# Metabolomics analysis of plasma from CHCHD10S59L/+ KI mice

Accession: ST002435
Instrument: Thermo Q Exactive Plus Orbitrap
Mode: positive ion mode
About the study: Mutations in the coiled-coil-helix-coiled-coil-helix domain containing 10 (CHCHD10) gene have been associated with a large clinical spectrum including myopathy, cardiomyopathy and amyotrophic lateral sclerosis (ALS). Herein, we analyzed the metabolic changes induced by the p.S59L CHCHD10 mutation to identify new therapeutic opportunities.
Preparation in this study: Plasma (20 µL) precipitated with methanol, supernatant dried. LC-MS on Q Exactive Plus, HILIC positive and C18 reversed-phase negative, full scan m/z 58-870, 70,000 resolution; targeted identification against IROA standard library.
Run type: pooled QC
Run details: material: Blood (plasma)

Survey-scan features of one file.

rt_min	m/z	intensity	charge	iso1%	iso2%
2.38	269.089	3.9e5	-	-	-
2.38	124.113	3.3e5	-	-	-
2.38	151.031	5.8e5	-	-	-
2.38	314.197	5.2e5	-	-	-
2.38	67.055	5.2e5	-	-	-
2.38	241.082	4.6e5	-	-	-
2.39	276.109	5.6e5	-	-	-
2.39	223.996	4.4e5	-	-	-
2.39	295.166	4.2e5	-	-	-
2.39	419.112	4.5e5	-	-	-
2.40	288.077	6.1e5	-	-	-
2.40	287.161	5.5e5	-	-	-
2.40	138.092	5.2e5	-	-	-
2.40	232.119	4.8e5	-	-	-
2.40	246.098	4.6e5	-	-	-
2.40	309.149	3.3e5	-	-	-
2.40	85.029	9.1e5	-	-	-
2.40	257.114	8.7e5	-	-	-
2.40	162.055	5.1e5	-	-	-
2.41	331.133	4.9e5	-	-	-
2.41	418.109	2.3e6	-	-	-
2.41	166.073	1.7e6	1	7	-
2.41	217.061	9.7e5	-	-	-
2.41	221.166	5.7e5	-	-	-
2.41	315.193	1.5e6	1	15	-
2.41	235.072	7.9e5	-	-	-
2.41	244.080	4.2e5	-	-	-
2.41	393.222	3.8e5	-	-	-
2.41	222.069	3.7e5	-	-	-
2.42	106.087	1.5e6	-	-	-
2.42	145.050	1.2e6	-	-	-
2.42	229.119	5.7e5	-	-	-
2.42	144.983	3.9e5	-	-	-
2.44	233.983	4.4e5	-	-	-
2.45	448.307	3.4e5	-	-	-
2.45	139.051	5.3e5	-	-	-
2.45	392.212	4.0e5	-	-	-
2.45	214.254	3.3e5	-	-	-
2.46	410.053	3.5e5	-	-	-
2.46	127.039	7.9e5	-	-	-
2.46	259.185	3.5e5	-	-	-
2.47	430.391	5.5e5	-	-	-
2.47	466.318	4.3e5	1	34	-
2.47	275.994	3.4e5	-	-	-
2.47	405.222	1.2e6	1	22	-
2.47	97.029	1.2e6	-	-	-
2.47	223.145	7.3e5	-	-	-
2.48	85.029	2.5e6	1	6	-
2.48	163.061	9.4e5	-	-	-
2.48	109.029	4.6e5	-	-	-
2.49	162.076	2.6e6	-	-	-
2.49	258.182	2.2e6	-	-	-
2.49	69.034	3.7e5	-	-	-
2.50	145.050	2.6e6	-	-	-
2.50	168.033	9.1e5	-	-	-
2.50	127.040	8.5e5	-	-	-
2.50	181.090	3.7e5	-	-	-
2.50	294.004	7.6e5	-	-	-
2.51	360.151	3.9e5	-	-	-
2.51	414.338	1.3e6	1	31	-
2.51	285.335	3.4e5	-	-	-
2.52	271.166	8.0e5	1	18	-
2.53	145.050	1.8e6	-	-	-
2.53	126.022	1.6e6	-	-	-
2.53	284.332	1.4e6	-	-	-
2.53	212.140	8.7e5	-	-	-
2.53	420.235	5.8e5	-	-	-
2.53	186.124	3.8e5	-	-	-
2.53	192.033	3.5e5	-	-	-
2.54	238.094	1.4e6	1	12	-
2.54	220.082	4.7e5	-	-	-
2.54	187.145	1.2e6	-	-	-
2.54	235.093	7.0e5	-	-	-
2.54	449.150	5.2e5	1	32	-
2.54	391.342	4.7e5	-	-	-
2.54	143.118	4.5e5	-	-	-
2.55	230.151	1.8e6	1	12	-
2.55	213.124	6.4e5	-	-	-
2.56	447.233	2.4e6	1	29	-
2.56	390.338	1.7e6	-	-	-
2.56	288.291	1.7e6	1	17	-
2.56	538.283	5.9e5	1	30	-
2.56	300.127	3.5e5	-	-	-
2.56	163.043	3.4e5	-	-	-
2.56	215.085	3.4e5	-	-	-
2.56	370.369	1.5e6	1	27	-
2.56	466.177	5.8e5	-	-	-
2.56	257.187	5.4e5	-	-	-
2.57	217.083	1.6e6	1	9	-
2.57	103.051	7.1e5	-	-	-
2.57	271.093	5.1e5	-	-	-
2.57	312.131	4.4e5	-	-	-
2.57	212.165	3.7e5	-	-	-
2.57	130.050	5.8e5	-	-	-
2.58	136.062	2.7e6	1	6	-
2.58	186.149	1.5e6	-	-	-
2.58	228.124	1.2e6	-	-	-
2.58	181.053	8.1e5	-	-	-
2.58	200.056	6.4e5	-	-	-
2.58	428.220	6.5e5	-	-	-
